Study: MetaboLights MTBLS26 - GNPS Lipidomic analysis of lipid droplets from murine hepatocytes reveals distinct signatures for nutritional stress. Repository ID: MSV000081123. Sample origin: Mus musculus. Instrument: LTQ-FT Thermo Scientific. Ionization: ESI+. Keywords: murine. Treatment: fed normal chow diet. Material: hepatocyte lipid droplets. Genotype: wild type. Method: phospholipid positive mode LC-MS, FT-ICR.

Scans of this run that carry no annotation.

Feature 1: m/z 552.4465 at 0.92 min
226.2715; I=100
508.3879; I=93
366.2768; I=42
384.1903; I=32
535.3001; I=23
464.3925; I=22
534.4977; I=21
376.3805; I=20
322.2651; I=16
420.3690; I=15
509.4454; I=12
244.3038; I=11
190.2407; I=8
288.2763; I=8
516.8591; I=7
370.9194; I=7
533.9913; I=6
278.2293; I=6
223.2248; I=4

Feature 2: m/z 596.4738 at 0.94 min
226.2373; I=100
552.4749; I=93
428.2251; I=74
420.3537; I=30
376.1566; I=26
464.2784; I=24
410.2432; I=22
578.6329; I=19
508.6169; I=16
322.2601; I=14
332.2713; I=14
560.0363; I=13
323.1996; I=12
190.1823; I=11
579.6620; I=11
490.1869; I=9
234.1866; I=9
207.0845; I=7
463.3315; I=7
366.2739; I=6
297.2070; I=6
553.5373; I=6
299.1941; I=5
465.4113; I=5
245.0516; I=4
345.3309; I=4
446.5473; I=4
555.7676; I=3
396.3104; I=3
439.6769; I=3

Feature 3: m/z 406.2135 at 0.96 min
389.0261; I=100
230.0813; I=12
388.2334; I=12
232.1717; I=4

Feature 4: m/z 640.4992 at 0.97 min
341.2139; I=100
367.3106; I=33
472.2526; I=31
226.2650; I=25
623.3575; I=20
479.3426; I=12
322.2693; I=10
552.4705; I=9
464.3609; I=8
369.1470; I=8
577.5424; I=7
454.2026; I=7
234.2461; I=7
376.3217; I=5
465.3766; I=5
190.1052; I=4
508.5067; I=4
622.6801; I=4
470.3868; I=4
366.2904; I=3

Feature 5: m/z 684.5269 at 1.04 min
428.9228; I=100
340.9636; I=27
516.4048; I=18
355.0952; I=18
666.7789; I=9
508.3825; I=5
266.9484; I=5
444.9637; I=4
411.4388; I=4
420.4400; I=4
464.3196; I=4
366.3075; I=3
640.4666; I=3
551.4884; I=3
383.2950; I=3

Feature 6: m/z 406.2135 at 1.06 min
389.1236; I=100
230.0122; I=21
388.1755; I=14
232.2133; I=8
150.1400; I=6

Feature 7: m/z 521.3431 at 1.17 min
503.2649; I=100
184.0721; I=50
185.0398; I=12
502.3153; I=6

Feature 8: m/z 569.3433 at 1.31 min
551.3133; I=100
184.0820; I=34
184.9937; I=11
550.7574; I=8

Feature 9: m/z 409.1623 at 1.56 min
289.1368; I=100
392.0793; I=70
391.1848; I=59
374.4138; I=24
390.3175; I=19
348.9576; I=19
210.2657; I=13
364.0977; I=12
246.0157; I=11
399.2612; I=10
283.1708; I=10
181.0504; I=6
224.2324; I=6
273.0536; I=5
212.2190; I=5
278.8598; I=5
339.3275; I=4
145.1370; I=4
266.1398; I=4

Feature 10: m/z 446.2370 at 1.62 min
429.7714; I=100
387.1573; I=32
401.1187; I=13
430.2857; I=9
428.1406; I=8
342.0868; I=7

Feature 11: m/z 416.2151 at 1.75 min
119.1405; I=100
120.1216; I=58
296.0707; I=13
294.9913; I=8
127.1325; I=8
133.0459; I=6
277.9663; I=4
398.1930; I=3

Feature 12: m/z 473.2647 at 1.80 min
427.0311; I=100
438.1592; I=59
456.2503; I=54
455.2298; I=33
428.3171; I=30
404.8257; I=30
449.3185; I=16
315.2261; I=14
356.8580; I=12
405.7757; I=12
302.9571; I=10
339.1334; I=10
415.0444; I=10
277.3190; I=9
368.1818; I=7
247.0000; I=6
413.3636; I=5
410.2727; I=5
312.7273; I=5
259.8182; I=5

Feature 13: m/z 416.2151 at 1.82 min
119.1346; I=100
120.1117; I=52
296.0272; I=13
133.0772; I=7
295.1107; I=7
127.0436; I=7
277.9693; I=4
134.1344; I=4
276.9227; I=4
370.9294; I=4
128.0763; I=3

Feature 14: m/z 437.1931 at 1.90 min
303.1075; I=100
392.0928; I=17
419.4623; I=16
391.0059; I=16
402.3603; I=10
420.3229; I=10
418.7504; I=6
310.8648; I=5
379.0708; I=4
301.0800; I=3

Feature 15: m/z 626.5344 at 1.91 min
465.2911; I=100
327.1516; I=27
609.2683; I=12
355.2879; I=4

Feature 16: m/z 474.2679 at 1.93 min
439.3411; I=100
415.1985; I=50
429.2106; I=36
457.0854; I=36
200.9890; I=24
387.1725; I=22
313.2021; I=17
455.8022; I=11
428.2773; I=10
295.2685; I=9
383.4104; I=7
327.2200; I=7
358.1250; I=5
303.0367; I=5
417.8611; I=5
355.1340; I=5
341.4098; I=4
330.1818; I=3
406.9091; I=3
285.0909; I=3
425.0909; I=3

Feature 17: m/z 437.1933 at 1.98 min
303.0786; I=100
419.3044; I=15
390.9349; I=14
391.9391; I=13
420.4100; I=7
402.2847; I=4

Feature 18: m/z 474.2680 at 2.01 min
439.2242; I=100
429.1348; I=86
456.3342; I=45
427.8590; I=32
457.0986; I=30
307.2065; I=17
415.3286; I=15
276.8031; I=12
309.1640; I=11
387.1036; I=10
355.3594; I=8
442.2340; I=8
428.4909; I=7
348.3125; I=7
337.7742; I=7
368.8646; I=6

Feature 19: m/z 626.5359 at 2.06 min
465.2964; I=100
327.1419; I=28
609.2563; I=15
355.3757; I=3

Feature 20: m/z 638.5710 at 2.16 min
341.2089; I=100
365.3591; I=49
367.4363; I=40
339.1928; I=32
621.4443; I=28
603.5536; I=27
263.2443; I=12
477.3116; I=11
463.4282; I=10
562.2421; I=9
570.1602; I=6
437.5001; I=4
553.6841; I=4

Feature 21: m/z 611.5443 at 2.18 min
355.9919; I=100
354.9889; I=83
576.4779; I=12
267.9574; I=10
282.0955; I=10
281.0960; I=8
594.0491; I=7
372.0898; I=7
266.9272; I=5
370.8503; I=4
222.1392; I=3
221.0805; I=3

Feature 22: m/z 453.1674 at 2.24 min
395.3934; I=100
435.3039; I=88
436.1379; I=20
227.2310; I=14
407.3764; I=14
238.9930; I=12
317.0919; I=11
314.2640; I=10
226.2719; I=9
326.9134; I=9
313.2938; I=6
406.8192; I=6
384.8612; I=6
123.1440; I=5
392.9608; I=4
269.2355; I=4
304.8547; I=4
109.1366; I=4
408.3193; I=3
420.0449; I=3
341.2296; I=3
302.8615; I=3
436.8633; I=3

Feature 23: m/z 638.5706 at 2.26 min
341.2963; I=100
621.3880; I=39
365.1493; I=34
603.5619; I=21
339.3912; I=18
570.3757; I=11
367.2642; I=10
263.3031; I=9
463.3169; I=8
575.3622; I=8
591.9998; I=5
467.3272; I=3

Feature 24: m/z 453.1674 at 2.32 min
395.2406; I=100
435.3026; I=74
210.1815; I=20
434.4149; I=16
303.0216; I=10
418.3545; I=9
326.9562; I=9
407.2207; I=8
436.3426; I=8
341.1825; I=8
226.2826; I=8
408.1035; I=7
384.8303; I=6
317.1365; I=6
237.2627; I=6
417.0942; I=6
227.1454; I=6
390.3987; I=3
408.9571; I=3

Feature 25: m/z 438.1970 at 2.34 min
304.0688; I=100
303.1078; I=56
420.2665; I=40
421.2043; I=16
419.3705; I=13
378.1338; I=7
165.1983; I=4

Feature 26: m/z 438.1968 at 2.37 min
304.0817; I=100
303.1364; I=74
419.3147; I=24
420.1707; I=23
421.3018; I=19
403.2256; I=11
392.0049; I=10
402.1345; I=8
385.3721; I=6
378.2333; I=6
224.9484; I=3

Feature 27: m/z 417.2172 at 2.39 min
119.1255; I=100
120.1291; I=66
121.1511; I=18
295.9238; I=12
296.9851; I=10
133.1597; I=9
279.1218; I=7
127.1681; I=6
399.1023; I=6
278.0554; I=3

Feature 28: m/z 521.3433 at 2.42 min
503.2938; I=100
184.0661; I=43
185.1322; I=11
502.6868; I=3

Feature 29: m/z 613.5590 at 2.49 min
358.0598; I=100
355.9644; I=44
357.0645; I=44
578.4838; I=43
355.0695; I=31
314.3125; I=31
341.3496; I=18
596.4099; I=14
339.3279; I=11
340.2781; I=9
372.0491; I=8
453.4017; I=8
579.8969; I=7
223.1376; I=7
545.7696; I=6
488.5053; I=6
342.2808; I=6
285.1353; I=4
285.8635; I=4
283.1398; I=4
434.5049; I=4
269.1395; I=4
530.4156; I=4
480.3243; I=4
374.0423; I=4
525.6854; I=3
402.2306; I=3
282.1369; I=3

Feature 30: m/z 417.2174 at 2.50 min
119.1108; I=100
120.1226; I=73
121.1337; I=15
297.0671; I=14
295.9541; I=9
127.0787; I=6
399.1424; I=5
134.0909; I=5
278.9294; I=5
133.0969; I=5
281.0628; I=4
277.9713; I=4
128.0897; I=3
